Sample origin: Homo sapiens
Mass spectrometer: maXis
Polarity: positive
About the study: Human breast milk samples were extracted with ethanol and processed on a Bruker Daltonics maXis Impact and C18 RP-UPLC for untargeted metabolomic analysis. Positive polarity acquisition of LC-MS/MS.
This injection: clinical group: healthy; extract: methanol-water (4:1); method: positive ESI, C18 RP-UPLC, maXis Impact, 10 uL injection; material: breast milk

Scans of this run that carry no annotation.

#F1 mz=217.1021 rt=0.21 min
masses <- c(108.9610, 116.9865, 126.9716, 134.9984, 144.9840, 153.0090, 162.9929, 163.9941, 164.9962, 171.0132, 181.0047, 190.9891, 191.9855, 200.9704)
heights <- c(116, 84, 153, 70, 84, 330, 999, 176, 71, 137, 206, 419, 72, 98)

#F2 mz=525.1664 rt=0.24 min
masses <- c(174.0451, 183.0500, 184.0719, 192.0533, 245.0500, 255.0709, 263.0620, 264.0732, 273.0811, 305.0709, 345.0990, 347.0846, 354.1071, 365.0898)
heights <- c(510, 681, 999, 450, 558, 599, 328, 661, 429, 822, 512, 260, 726, 365)

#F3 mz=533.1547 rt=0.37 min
masses <- c(161.0283, 182.0320, 191.0380, 200.0439, 261.0287, 263.0586, 272.0642, 279.0373, 281.0696, 321.0478, 344.0877, 353.0915, 362.0961, 363.0966)
heights <- c(48, 137, 306, 297, 81, 252, 356, 124, 242, 147, 113, 405, 999, 83)

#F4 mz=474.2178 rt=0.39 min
masses <- c(85.0298, 86.0959, 87.1005, 91.0409, 127.0387, 132.0663, 132.1015, 133.1072, 134.0486, 145.0489, 163.0575, 182.0359, 200.0409, 222.0585)
heights <- c(35, 350, 18, 62, 29, 21, 999, 86, 36, 100, 74, 18, 29, 19)

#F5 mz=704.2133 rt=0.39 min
masses <- c(127.0393, 145.0490, 163.0598, 164.0635, 263.0608, 272.0643, 281.0724, 325.1116, 343.1240, 353.0904, 362.0968, 363.1003, 365.1051, 366.1089)
heights <- c(15, 42, 132, 10, 11, 27, 19, 46, 13, 48, 324, 21, 999, 61)

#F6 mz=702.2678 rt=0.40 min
masses <- c(127.0383, 145.0494, 163.0594, 164.0626, 263.0582, 272.0673, 281.0723, 325.1121, 343.1249, 344.0841, 353.0915, 362.0964, 363.0970, 365.1032)
heights <- c(46, 184, 515, 42, 34, 51, 47, 230, 52, 27, 193, 999, 50, 117)

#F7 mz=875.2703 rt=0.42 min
masses <- c(272.0652, 281.0703, 353.0922, 362.0968, 363.0971, 364.0925, 533.1521, 533.6572, 534.1581)
heights <- c(14, 15, 41, 999, 75, 26, 114, 61, 20)

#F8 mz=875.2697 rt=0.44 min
masses <- c(272.0629, 281.0674, 353.0902, 362.0957, 363.0982, 364.0950, 533.1539, 533.6556, 534.1598)
heights <- c(14, 14, 31, 999, 104, 23, 101, 54, 10)

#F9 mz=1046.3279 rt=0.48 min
masses <- c(163.0598, 325.1135, 326.1151, 343.1258, 353.0906, 362.0963, 363.0966, 365.1051, 366.1130, 533.1537, 533.6588, 534.1587, 534.6650, 704.2128)
heights <- c(50, 82, 15, 63, 17, 999, 59, 229, 14, 439, 176, 60, 24, 17)

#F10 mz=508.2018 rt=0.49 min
masses <- c(103.0553, 120.0804, 121.0849, 131.0463, 145.0467, 147.0515, 149.0584, 166.0852, 167.0902, 186.0611, 191.0343, 261.0265, 264.0642, 365.1045)
heights <- c(38, 999, 112, 51, 40, 16, 50, 636, 25, 18, 23, 20, 18, 128)

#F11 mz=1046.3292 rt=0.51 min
masses <- c(145.0487, 163.0636, 325.1119, 326.1104, 343.1243, 362.0952, 363.0975, 364.0905, 365.1049, 366.1057, 533.1539, 533.6564, 534.1581, 704.2065)
heights <- c(15, 45, 73, 28, 63, 999, 105, 16, 207, 33, 431, 147, 88, 13)

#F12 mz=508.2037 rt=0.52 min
masses <- c(103.0558, 120.0804, 121.0895, 127.0409, 149.0579, 163.0602, 166.0850, 167.0900, 167.1283, 201.0192, 261.0268, 263.1054, 279.0368, 365.1053)
heights <- c(50, 999, 77, 69, 107, 75, 735, 54, 44, 35, 109, 41, 61, 305)

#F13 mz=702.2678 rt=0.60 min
masses <- c(127.0354, 145.0504, 163.0596, 263.0586, 272.0661, 281.0701, 325.1122, 343.1237, 344.0846, 353.0907, 354.0891, 362.0956, 363.1069, 365.1050)
heights <- c(32, 83, 329, 45, 47, 69, 167, 70, 43, 166, 24, 999, 25, 254)

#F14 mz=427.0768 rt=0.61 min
masses <- c(140.9856, 170.9997, 177.0041, 182.0334, 189.0053, 191.0411, 201.0078, 203.0216, 237.0299, 261.0260, 263.0590, 279.0372, 280.0404, 321.0473)
heights <- c(113, 238, 126, 148, 271, 114, 275, 251, 121, 511, 144, 999, 145, 286)

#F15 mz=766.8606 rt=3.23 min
masses <- c(102.0578, 183.1476, 199.0734, 304.1113, 334.6883, 339.6853, 340.1845, 398.2490, 404.2040, 512.2917, 513.3153, 576.2576, 576.5874, 693.8029)
heights <- c(339, 831, 275, 200, 185, 372, 194, 317, 253, 999, 281, 330, 321, 189)

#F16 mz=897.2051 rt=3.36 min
masses <- c(116.0714, 129.1008, 183.1491, 187.1067, 240.1326, 258.1463, 309.1541, 327.1665, 343.2362, 353.2141, 371.2284, 372.2339, 868.1797, 868.6976)
heights <- c(494, 353, 237, 206, 350, 221, 220, 246, 328, 201, 999, 232, 293, 230)

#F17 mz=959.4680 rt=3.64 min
masses <- c(183.1468, 184.1510, 189.1216, 211.1444, 270.1363, 286.1762, 287.1791, 386.2518, 788.3751, 858.3921, 858.6557, 858.9050, 859.4221, 887.6917)
heights <- c(237, 40, 153, 270, 49, 999, 99, 32, 34, 80, 45, 58, 32, 44)

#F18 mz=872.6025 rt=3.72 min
masses <- c(86.0966, 129.1001, 157.1331, 183.1493, 184.1512, 185.1294, 189.1217, 211.1431, 228.1729, 244.0925, 286.1751, 313.1893, 428.2151, 479.2365)
heights <- c(94, 123, 487, 281, 113, 85, 203, 560, 76, 261, 999, 98, 98, 75)

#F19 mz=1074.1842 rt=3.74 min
masses <- c(86.0967, 183.1482, 189.1179, 211.1431, 286.1745, 287.1802, 385.2451, 740.4058, 845.7192, 902.0614, 902.7416, 939.7571, 979.7944, 1074.1918)
heights <- c(90, 292, 78, 263, 999, 350, 91, 69, 97, 62, 70, 72, 94, 95)

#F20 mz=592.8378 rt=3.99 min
masses <- c(101.0690, 120.0787, 129.1017, 197.1014, 197.1241, 198.1243, 214.1314, 217.1328, 226.1182, 227.1202, 244.1653, 339.2053, 444.2364, 507.2250)
heights <- c(258, 282, 288, 343, 296, 316, 274, 729, 999, 310, 652, 312, 468, 343)

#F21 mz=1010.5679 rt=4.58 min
masses <- c(143.1166, 169.1333, 183.1478, 197.1283, 205.1194, 230.1134, 280.1666, 325.1875, 396.2227, 509.3102, 572.3316, 622.3927, 862.4814, 863.4866)
heights <- c(513, 666, 429, 586, 646, 377, 532, 920, 999, 545, 579, 545, 554, 395)

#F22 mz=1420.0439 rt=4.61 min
masses <- c(183.1503, 185.1617, 211.1438, 213.1587, 310.2115, 354.1761, 395.2985, 423.2928, 453.2418, 552.3126, 1362.0176, 1415.0568, 1415.2903, 1420.0547)
heights <- c(629, 314, 679, 999, 782, 463, 446, 284, 578, 528, 276, 545, 260, 602)

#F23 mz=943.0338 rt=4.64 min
masses <- c(136.0755, 183.1491, 185.1646, 197.1265, 205.1171, 211.1445, 213.1596, 226.1183, 280.1650, 310.2112, 354.1772, 453.2422, 572.3263, 862.4740)
heights <- c(378, 999, 633, 398, 388, 562, 553, 667, 662, 512, 790, 792, 364, 434)

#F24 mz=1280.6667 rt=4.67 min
masses <- c(183.1482, 211.1452, 226.1181, 268.1671, 282.1796, 410.2408, 453.2444, 465.2103, 480.3189, 566.3315, 578.2948, 1135.6121, 1136.1072, 1136.6099)
heights <- c(657, 939, 999, 896, 634, 690, 711, 569, 529, 948, 703, 671, 783, 779)

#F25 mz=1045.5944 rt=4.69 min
masses <- c(169.1307, 185.1254, 211.1438, 226.1169, 282.1805, 298.2151, 340.1620, 354.1765, 410.2426, 453.2438, 572.3270, 889.5305, 890.0797, 890.5410)
heights <- c(346, 378, 268, 999, 335, 277, 371, 424, 277, 530, 253, 277, 230, 230)

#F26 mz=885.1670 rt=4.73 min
masses <- c(120.0817, 136.0739, 183.1490, 211.1447, 217.1327, 226.1183, 227.1058, 245.1266, 268.1690, 410.2363, 453.2404, 473.2344, 480.3147, 740.4218)
heights <- c(281, 318, 361, 639, 405, 999, 441, 361, 430, 405, 383, 361, 368, 290)

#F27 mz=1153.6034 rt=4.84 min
masses <- c(183.1469, 211.1451, 217.1333, 226.1179, 244.1629, 245.1271, 340.1609, 410.2419, 473.2400, 566.3309, 578.2986, 584.3074, 584.8023, 889.5500)
heights <- c(437, 489, 293, 999, 348, 307, 408, 575, 294, 350, 287, 380, 337, 429)

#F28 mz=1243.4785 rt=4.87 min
masses <- c(226.1188, 244.1666, 318.1447, 340.1609, 367.2339, 410.2405, 453.2477, 465.2122, 473.2406, 566.3290, 578.2987, 584.3074, 584.8064, 1167.6010)
heights <- c(999, 416, 458, 645, 499, 529, 436, 506, 428, 646, 401, 611, 405, 449)

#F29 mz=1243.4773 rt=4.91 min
masses <- c(183.1460, 211.1458, 226.1182, 244.1648, 268.1655, 410.2421, 437.2188, 453.2465, 465.2124, 566.3306, 578.2937, 584.3138, 584.8085, 1167.6028)
heights <- c(364, 512, 999, 442, 479, 375, 515, 407, 436, 403, 368, 378, 356, 485)

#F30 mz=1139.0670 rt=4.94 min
masses <- c(211.1441, 226.1180, 245.1310, 323.1745, 339.2025, 341.1820, 342.1841, 422.2510, 436.2510, 511.2883, 697.3792, 905.5038, 946.5328, 1060.6290)
heights <- c(218, 999, 152, 154, 135, 614, 213, 132, 280, 133, 157, 225, 135, 178)

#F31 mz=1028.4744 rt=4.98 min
masses <- c(169.1332, 171.1485, 183.1487, 199.1451, 211.1429, 226.1179, 226.1540, 323.1711, 436.2497, 507.2282, 511.2880, 624.3660, 905.4886, 946.5406)
heights <- c(331, 257, 375, 366, 436, 999, 179, 171, 222, 227, 202, 219, 199, 217)

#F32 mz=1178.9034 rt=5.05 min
masses <- c(183.1467, 198.1247, 226.1188, 227.1187, 323.1712, 341.1812, 342.1829, 436.2543, 440.2487, 511.2878, 624.3707, 905.4860, 906.4918, 1059.6212)
heights <- c(111, 142, 999, 112, 171, 676, 221, 280, 124, 195, 167, 135, 119, 136)

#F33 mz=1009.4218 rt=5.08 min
masses <- c(183.1478, 198.1234, 211.1441, 226.1179, 323.1694, 327.1658, 339.2041, 341.1819, 342.1844, 436.2555, 507.2230, 511.2847, 598.3022, 697.3718)
heights <- c(327, 166, 300, 999, 143, 113, 168, 391, 211, 214, 126, 131, 150, 121)

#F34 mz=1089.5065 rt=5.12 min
masses <- c(110.0700, 169.1334, 183.1490, 198.1243, 211.1431, 212.1442, 226.1163, 227.1201, 245.1287, 268.1660, 367.2318, 410.2379, 436.2520, 511.2908)
heights <- c(261, 415, 500, 338, 620, 192, 999, 224, 191, 302, 220, 211, 367, 270)

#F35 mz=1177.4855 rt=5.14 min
masses <- c(183.1490, 211.1452, 226.1173, 228.1296, 323.1682, 341.1813, 342.1781, 436.2586, 624.3718, 887.4724, 946.5389, 1060.6365, 1173.6501, 1173.7382)
heights <- c(249, 242, 999, 188, 204, 874, 203, 292, 258, 205, 176, 178, 174, 257)

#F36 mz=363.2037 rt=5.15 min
masses <- c(183.0684, 184.0692, 201.0800, 219.0907, 220.0941, 237.1006, 237.1544, 238.1040, 239.1000, 255.1107, 260.1171, 363.2068)
heights <- c(75, 18, 83, 208, 24, 999, 19, 92, 21, 112, 12, 29)

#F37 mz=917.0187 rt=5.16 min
masses <- c(183.1485, 197.1280, 198.1268, 211.1431, 226.1181, 309.1579, 323.1694, 327.1647, 354.1737, 396.2222, 511.2875, 624.3716, 640.3768, 697.3672)
heights <- c(572, 242, 293, 533, 999, 184, 326, 215, 239, 189, 191, 283, 387, 184)

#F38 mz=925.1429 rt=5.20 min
masses <- c(110.0722, 115.0869, 183.1488, 198.1232, 211.1430, 226.1177, 227.1168, 268.1291, 286.1376, 323.1744, 327.1672, 354.1791, 436.2489, 598.3047)
heights <- c(219, 338, 574, 216, 704, 999, 261, 447, 327, 302, 325, 281, 259, 401)

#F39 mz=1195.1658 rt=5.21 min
masses <- c(183.1501, 211.1447, 226.1188, 226.1537, 268.1306, 286.1381, 323.1700, 371.2289, 381.2119, 399.2238, 436.2553, 511.2880, 624.3691, 1059.6171)
heights <- c(503, 527, 999, 283, 568, 665, 445, 340, 499, 460, 492, 336, 302, 310)

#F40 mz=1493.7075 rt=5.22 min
masses <- c(183.1478, 211.1456, 226.1174, 268.1322, 286.1432, 323.1723, 327.1669, 371.2284, 381.2089, 399.2244, 408.2631, 436.2553, 511.2860, 624.3694)
heights <- c(415, 544, 999, 451, 464, 242, 345, 298, 717, 684, 258, 890, 372, 408)

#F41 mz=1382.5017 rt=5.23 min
masses <- c(169.0926, 226.1187, 244.1654, 299.2036, 410.2353, 480.3198, 566.3282, 578.2940, 682.3587, 1167.5930, 1284.6987, 1285.6864, 1363.7334, 1364.7218)
heights <- c(277, 405, 330, 305, 334, 291, 298, 423, 328, 321, 291, 349, 999, 564)

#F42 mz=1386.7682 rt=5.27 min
masses <- c(183.1509, 211.1424, 226.1172, 268.1618, 367.2308, 410.2403, 473.2405, 566.3279, 578.2973, 736.3586, 1168.6046, 1363.7202, 1364.7308, 1365.7258)
heights <- c(431, 220, 618, 448, 293, 410, 323, 262, 284, 408, 218, 999, 642, 238)

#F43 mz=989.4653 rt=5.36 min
masses <- c(183.1498, 211.1440, 212.1454, 226.1187, 227.1178, 323.1708, 327.1641, 436.2563, 507.2220, 583.8354, 624.3760, 640.3737, 697.3696, 784.4541)
heights <- c(384, 208, 227, 999, 213, 316, 172, 179, 173, 234, 276, 200, 178, 179)

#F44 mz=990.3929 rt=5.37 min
masses <- c(183.1513, 211.1440, 226.1167, 282.1898, 323.1684, 354.1783, 408.2654, 436.2602, 572.3198, 624.3734, 626.3759, 640.3888, 663.4112, 862.5005)
heights <- c(381, 430, 999, 160, 393, 410, 160, 161, 162, 208, 165, 154, 168, 175)

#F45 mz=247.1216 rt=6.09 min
masses <- c(93.0665, 119.0105, 142.9395, 149.0060, 159.1246, 179.0904, 195.0855, 195.1175, 211.1045, 212.1048, 229.0539, 229.1121, 245.1067, 247.1219)
heights <- c(68, 74, 51, 46, 54, 78, 52, 66, 116, 95, 52, 297, 48, 999)

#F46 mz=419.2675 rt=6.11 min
masses <- c(211.1001, 229.1105, 247.1207, 248.1246, 249.1225, 265.1312, 266.1347, 267.1382, 283.1423, 284.1443, 401.2557, 419.2645)
heights <- c(111, 227, 570, 62, 13, 999, 95, 18, 131, 11, 32, 36)

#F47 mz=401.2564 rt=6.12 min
masses <- c(211.1000, 229.1100, 230.1129, 231.1431, 247.1211, 248.1253, 249.1547, 265.1316, 266.1327, 267.1412, 283.1428, 288.1504, 327.1890, 401.2549)
heights <- c(128, 179, 25, 16, 584, 44, 73, 999, 63, 16, 152, 11, 14, 14)

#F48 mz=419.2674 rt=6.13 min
masses <- c(211.0991, 212.0999, 229.1100, 230.1153, 247.1215, 248.1238, 249.1198, 265.1319, 266.1343, 267.1366, 283.1402, 401.2585, 419.2654)
heights <- c(97, 14, 171, 15, 538, 49, 12, 999, 102, 30, 165, 18, 17)

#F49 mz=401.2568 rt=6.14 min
masses <- c(146.9964, 167.0371, 211.0976, 212.1028, 229.1114, 247.1215, 247.1710, 248.1242, 249.1538, 265.1319, 266.1392, 267.1231, 270.1333, 283.1431)
heights <- c(26, 31, 123, 44, 175, 647, 37, 56, 54, 999, 76, 30, 22, 140)

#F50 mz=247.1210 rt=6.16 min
masses <- c(114.9085, 137.0151, 146.9969, 148.0846, 151.1322, 165.0068, 200.8731, 211.0971, 212.1008, 229.1099, 230.1137, 236.0972, 247.1217)
heights <- c(78, 67, 90, 87, 72, 83, 79, 150, 125, 75, 93, 77, 999)

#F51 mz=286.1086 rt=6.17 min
masses <- c(126.9677, 149.0116, 153.0126, 161.9766, 167.0347, 211.1027, 229.1093, 231.0891, 247.1215, 249.1537, 265.1310, 266.1323, 283.1438, 284.1410)
heights <- c(42, 75, 37, 40, 40, 118, 232, 51, 560, 43, 999, 172, 97, 41)

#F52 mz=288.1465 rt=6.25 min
masses <- c(116.9712, 128.9923, 131.0026, 172.0980, 175.9842, 179.0243, 211.0929, 212.1039, 229.1127, 247.0846, 247.1257, 263.0891, 265.1308, 266.1344)
heights <- c(73, 67, 74, 70, 90, 84, 113, 104, 201, 98, 398, 70, 999, 108)

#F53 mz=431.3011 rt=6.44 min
masses <- c(112.0292, 131.0001, 149.0144, 167.0221, 203.1111, 223.0495, 239.1320, 257.1409, 275.1530, 293.1635, 294.1941, 331.1779, 349.1880, 350.1934)
heights <- c(234, 324, 236, 386, 976, 999, 261, 353, 994, 374, 596, 995, 933, 260)

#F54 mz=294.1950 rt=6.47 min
masses <- c(127.0289, 130.9997, 149.0131, 157.0172, 167.0198, 190.9746, 223.0469, 224.0490, 231.2156, 239.1307, 257.1406, 257.2147, 275.1501, 276.1628)
heights <- c(71, 207, 401, 72, 493, 93, 180, 87, 72, 212, 272, 93, 999, 99)

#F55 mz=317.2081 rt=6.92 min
masses <- c(119.0878, 140.9874, 155.0105, 188.1470, 209.1122, 233.1074, 239.1336, 257.1422, 258.1437, 275.0362, 275.1532, 276.1533, 293.1614, 294.1634)
heights <- c(27, 36, 27, 26, 30, 37, 208, 174, 26, 31, 999, 95, 523, 65)

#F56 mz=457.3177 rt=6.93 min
masses <- c(239.1311, 240.1337, 257.1412, 258.1454, 275.1526, 276.1556, 277.1550, 277.1848, 278.1877, 293.1632, 294.1659, 311.1735)
heights <- c(123, 20, 206, 30, 999, 125, 24, 57, 12, 435, 61, 61)

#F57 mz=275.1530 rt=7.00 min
masses <- c(110.9757, 149.0255, 175.0397, 185.0311, 223.0536, 233.1084, 234.1131, 235.1520, 239.1337, 240.1309, 257.1414, 257.3121, 258.1436, 275.1525)
heights <- c(36, 29, 19, 17, 20, 33, 17, 19, 263, 61, 333, 18, 33, 999)

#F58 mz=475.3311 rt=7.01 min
masses <- c(239.1314, 240.1402, 257.1421, 258.1464, 275.1534, 276.1574, 277.1601, 293.1619, 294.1639, 295.1708, 311.1732, 317.1837, 457.3256, 475.3348)
heights <- c(124, 27, 180, 21, 999, 119, 39, 422, 50, 16, 102, 16, 23, 18)

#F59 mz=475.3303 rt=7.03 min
masses <- c(239.1291, 257.1438, 258.1433, 275.1522, 275.3243, 276.1559, 276.2430, 293.1635, 294.1653, 311.1736, 341.2016, 439.3022, 457.3230, 459.0890)
heights <- c(137, 194, 19, 999, 13, 104, 13, 426, 46, 80, 30, 14, 35, 16)

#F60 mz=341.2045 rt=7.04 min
masses <- c(116.9834, 148.9579, 156.9781, 174.9905, 189.0126, 239.1299, 257.1411, 275.1515, 276.1550, 293.1621, 293.1953, 294.1667, 339.2246, 341.2065)
heights <- c(116, 89, 87, 199, 84, 281, 223, 999, 164, 331, 113, 119, 92, 459)

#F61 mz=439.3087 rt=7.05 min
masses <- c(140.0668, 201.1828, 239.1293, 257.1411, 258.1460, 269.1078, 275.1523, 276.1531, 277.1614, 293.1643, 294.1641, 311.1788, 312.1746, 437.1843)
heights <- c(27, 49, 94, 309, 75, 22, 999, 147, 22, 524, 87, 57, 39, 28)

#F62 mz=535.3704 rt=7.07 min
masses <- c(269.1055, 273.1113, 275.1519, 291.1281, 309.1371, 332.1823, 335.1875, 336.1910, 349.1869, 353.1579, 353.2006, 354.2057, 355.2115, 371.2078)
heights <- c(37, 30, 26, 92, 43, 27, 228, 62, 33, 37, 999, 92, 31, 162)

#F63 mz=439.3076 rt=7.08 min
masses <- c(174.9856, 200.0487, 239.1311, 257.1425, 258.1407, 275.1522, 275.3383, 276.1556, 293.1627, 294.1668, 303.1900, 311.1797, 312.1764, 373.0570)
heights <- c(72, 59, 253, 300, 61, 999, 64, 187, 420, 145, 125, 95, 64, 57)

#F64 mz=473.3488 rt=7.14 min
masses <- c(112.0283, 131.0004, 149.0131, 167.0208, 217.1255, 223.0487, 224.0531, 267.1629, 285.1729, 303.1830, 321.1948, 322.2234, 359.2117, 377.2201)
heights <- c(798, 154, 215, 356, 330, 999, 144, 198, 296, 638, 115, 209, 271, 207)

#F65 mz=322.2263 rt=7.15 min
masses <- c(112.0274, 112.9904, 119.0027, 130.9999, 149.0104, 167.0220, 169.0300, 223.0492, 229.2172, 267.1618, 285.1732, 303.1836, 304.1880, 305.1881)
heights <- c(153, 103, 64, 315, 428, 301, 62, 559, 89, 294, 222, 999, 281, 65)

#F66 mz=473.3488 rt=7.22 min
masses <- c(112.0272, 131.0012, 149.0116, 167.0229, 217.1275, 223.0481, 267.1625, 285.1740, 303.1828, 321.1930, 322.2255, 322.7275, 359.2104, 377.2237)
heights <- c(263, 126, 177, 360, 528, 999, 180, 229, 842, 247, 500, 189, 729, 500)

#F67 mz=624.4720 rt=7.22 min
masses <- c(217.1272, 223.0493, 226.1308, 285.2440, 303.1858, 322.2259, 322.7281, 323.2302, 325.2345, 326.2381, 331.2314, 359.2115, 377.2223, 622.0289)
heights <- c(186, 73, 42, 27, 51, 462, 181, 46, 999, 72, 35, 70, 62, 211)

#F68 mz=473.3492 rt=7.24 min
masses <- c(112.0282, 131.0007, 149.0101, 167.0218, 217.1286, 223.0493, 267.1670, 285.1735, 285.2433, 303.1830, 321.1930, 322.2268, 359.2095, 377.2205)
heights <- c(162, 202, 214, 301, 453, 999, 126, 289, 135, 932, 213, 448, 597, 446)

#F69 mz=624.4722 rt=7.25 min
masses <- c(217.1263, 223.0480, 226.1309, 303.1849, 322.2256, 322.7258, 323.2510, 325.2344, 326.2380, 359.2105, 377.2197, 477.9908, 540.0052, 622.0300)
heights <- c(124, 60, 34, 41, 249, 79, 31, 999, 64, 63, 39, 24, 41, 426)

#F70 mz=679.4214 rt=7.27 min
masses <- c(267.1613, 285.1744, 303.1855, 304.1862, 321.1934, 341.2000, 357.2331, 359.2085, 360.2096, 375.2529, 377.2142, 569.4034, 570.4102, 587.4289)
heights <- c(138, 225, 999, 145, 142, 198, 76, 254, 114, 185, 68, 147, 77, 92)

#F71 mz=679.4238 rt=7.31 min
masses <- c(267.1670, 285.1721, 303.1858, 304.1882, 321.1912, 340.2242, 341.1989, 351.2505, 359.2107, 375.2486, 376.2488, 551.4019, 569.4079, 570.4135)
heights <- c(107, 171, 999, 83, 308, 90, 242, 140, 402, 308, 127, 94, 142, 82)

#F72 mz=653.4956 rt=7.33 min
masses <- c(150.0821, 164.9257, 194.1120, 211.1167, 259.0219, 303.1882, 315.1648, 325.2342, 326.2390, 335.2376, 349.2942, 351.2511, 352.2562, 371.2047)
heights <- c(41, 45, 43, 40, 45, 46, 71, 854, 145, 47, 55, 999, 112, 46)

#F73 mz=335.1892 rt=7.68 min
masses <- c(140.9840, 146.9908, 149.0092, 159.0263, 161.0089, 170.9949, 189.0089, 191.0066, 245.1046, 317.1791, 329.1165, 331.1342, 333.1535, 335.1898)
heights <- c(203, 81, 90, 108, 92, 105, 95, 112, 78, 999, 112, 104, 114, 815)

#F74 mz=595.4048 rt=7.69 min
masses <- c(301.1996, 302.2018, 317.1780, 318.1824, 319.1855, 335.1902, 336.1925, 337.1935, 353.2017)
heights <- c(36, 23, 734, 133, 13, 999, 179, 18, 15)

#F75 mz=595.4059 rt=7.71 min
masses <- c(301.1535, 301.1918, 302.2020, 317.1786, 318.1828, 319.1477, 319.1833, 323.1984, 335.1904, 336.1940, 337.1648, 337.1892, 353.1999, 354.2017)
heights <- c(15, 23, 20, 786, 144, 14, 41, 17, 999, 222, 34, 36, 33, 15)

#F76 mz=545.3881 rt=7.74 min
masses <- c(126.0927, 209.0881, 269.1476, 301.1996, 317.1809, 318.1830, 320.1932, 321.1678, 335.1899, 336.1947, 337.2064, 353.1929, 367.1734, 451.1934)
heights <- c(21, 21, 27, 29, 581, 119, 30, 22, 999, 162, 40, 36, 19, 20)

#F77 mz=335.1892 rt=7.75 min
masses <- c(140.9825, 153.9902, 165.0018, 165.0183, 169.0071, 172.9947, 174.9891, 185.0075, 187.0040, 189.0063, 226.0405, 317.1772, 318.1792, 335.1930)
heights <- c(117, 87, 91, 92, 92, 95, 217, 162, 87, 170, 97, 940, 317, 999)

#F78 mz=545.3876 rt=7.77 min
masses <- c(177.0055, 202.1727, 224.9739, 266.1222, 302.2080, 317.1782, 318.1856, 319.1853, 321.2198, 333.1456, 335.1904, 336.1914, 349.1006, 528.4774)
heights <- c(40, 36, 31, 28, 45, 602, 161, 33, 36, 47, 999, 175, 29, 40)

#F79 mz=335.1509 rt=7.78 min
masses <- c(140.9807, 144.9933, 149.0130, 149.0583, 166.9978, 168.9963, 170.9912, 189.0068, 189.0333, 190.9983, 201.0242, 278.0991, 317.1808, 318.1846)
heights <- c(194, 120, 130, 128, 186, 147, 234, 236, 122, 128, 147, 126, 999, 337)

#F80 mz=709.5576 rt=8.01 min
masses <- c(184.0731, 185.0780, 253.1791, 343.1971, 349.2076, 353.2666, 354.2692, 355.2829, 357.2231, 365.1053, 379.2819, 380.2919, 381.2819, 652.4503)
heights <- c(115, 28, 23, 25, 25, 999, 141, 33, 21, 22, 771, 155, 20, 22)

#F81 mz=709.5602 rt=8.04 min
masses <- c(184.0736, 185.0744, 343.2008, 353.2678, 354.2685, 355.2723, 361.2032, 363.7680, 365.1016, 377.3164, 379.2846, 380.2867, 419.1028, 492.3427)
heights <- c(185, 47, 61, 837, 128, 39, 47, 37, 46, 60, 999, 180, 43, 38)

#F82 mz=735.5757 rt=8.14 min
masses <- c(140.0660, 184.0725, 185.0754, 235.0349, 317.2148, 375.2271, 377.1513, 379.2832, 379.4253, 380.2847, 381.2816, 575.8572)
heights <- c(33, 340, 51, 10, 10, 12, 12, 999, 10, 203, 15, 10)

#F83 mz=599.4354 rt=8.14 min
masses <- c(80.0535, 273.1512, 303.2239, 319.1948, 320.1965, 321.2267, 337.2049, 338.2085, 339.2142, 353.6539, 355.2148, 356.2171, 387.2473, 506.3557)
heights <- c(13, 14, 17, 292, 43, 48, 999, 238, 41, 15, 274, 40, 21, 20)

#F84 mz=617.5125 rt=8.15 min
masses <- c(174.9941, 185.0094, 203.0244, 239.0568, 313.2691, 334.1651, 335.1693, 337.1661, 338.1697, 339.1606, 352.1738, 353.1796, 539.9959, 617.5131)
heights <- c(108, 116, 108, 216, 206, 405, 816, 553, 208, 208, 119, 258, 207, 999)

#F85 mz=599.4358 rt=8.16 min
masses <- c(140.1118, 244.1014, 303.2244, 319.1956, 320.1967, 337.2057, 338.2090, 339.2168, 339.2452, 355.2172, 356.2200, 357.2545, 358.2619, 584.2132)
heights <- c(12, 11, 19, 260, 51, 999, 204, 22, 23, 248, 22, 17, 22, 11)

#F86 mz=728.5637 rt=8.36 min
masses <- c(98.9850, 112.0848, 120.9951, 137.1334, 184.0750, 185.0811, 337.2744, 338.2795, 339.2924, 365.2871, 367.3268, 390.2747, 392.2994, 393.2946)
heights <- c(33, 33, 34, 54, 999, 30, 307, 52, 132, 32, 52, 43, 37, 31)

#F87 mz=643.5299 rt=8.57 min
masses <- c(111.1187, 125.0906, 171.0172, 184.0710, 184.8971, 274.9308, 275.1108, 339.2903, 391.0721, 494.9117, 641.4313, 641.9368, 642.0231, 643.5314)
heights <- c(67, 64, 90, 160, 81, 53, 77, 155, 70, 57, 70, 296, 53, 999)

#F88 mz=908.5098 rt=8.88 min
masses <- c(104.1079, 205.1692, 215.0463, 269.2354, 283.0204, 285.0165, 303.9832, 305.9833, 306.9762, 528.1740, 581.1851, 630.5506, 648.4955, 908.5104)
heights <- c(125, 59, 54, 48, 129, 47, 59, 999, 64, 51, 53, 50, 48, 228)

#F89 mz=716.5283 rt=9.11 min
masses <- c(81.0723, 95.0902, 111.1177, 125.0375, 147.1196, 184.0752, 265.2524, 282.2790, 337.2720, 575.5045, 576.5102, 577.5213, 578.5266, 713.4431)
heights <- c(67, 76, 105, 69, 65, 569, 83, 122, 168, 999, 574, 634, 161, 65)

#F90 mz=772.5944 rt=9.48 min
masses <- c(86.0985, 164.0104, 184.0742, 185.0793, 266.2553, 355.0806, 369.3375, 628.5398, 629.5502, 629.6045, 630.5542, 631.5641, 632.5746, 633.5761)
heights <- c(50, 50, 999, 44, 38, 41, 40, 66, 202, 52, 89, 278, 168, 53)

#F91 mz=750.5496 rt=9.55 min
masses <- c(81.0717, 151.1449, 184.0746, 269.2316, 294.3184, 361.2751, 363.2929, 364.2732, 387.2824, 388.2894, 389.3074, 605.5467, 606.5552, 607.5557)
heights <- c(66, 57, 440, 57, 58, 468, 74, 109, 104, 65, 69, 362, 999, 310)
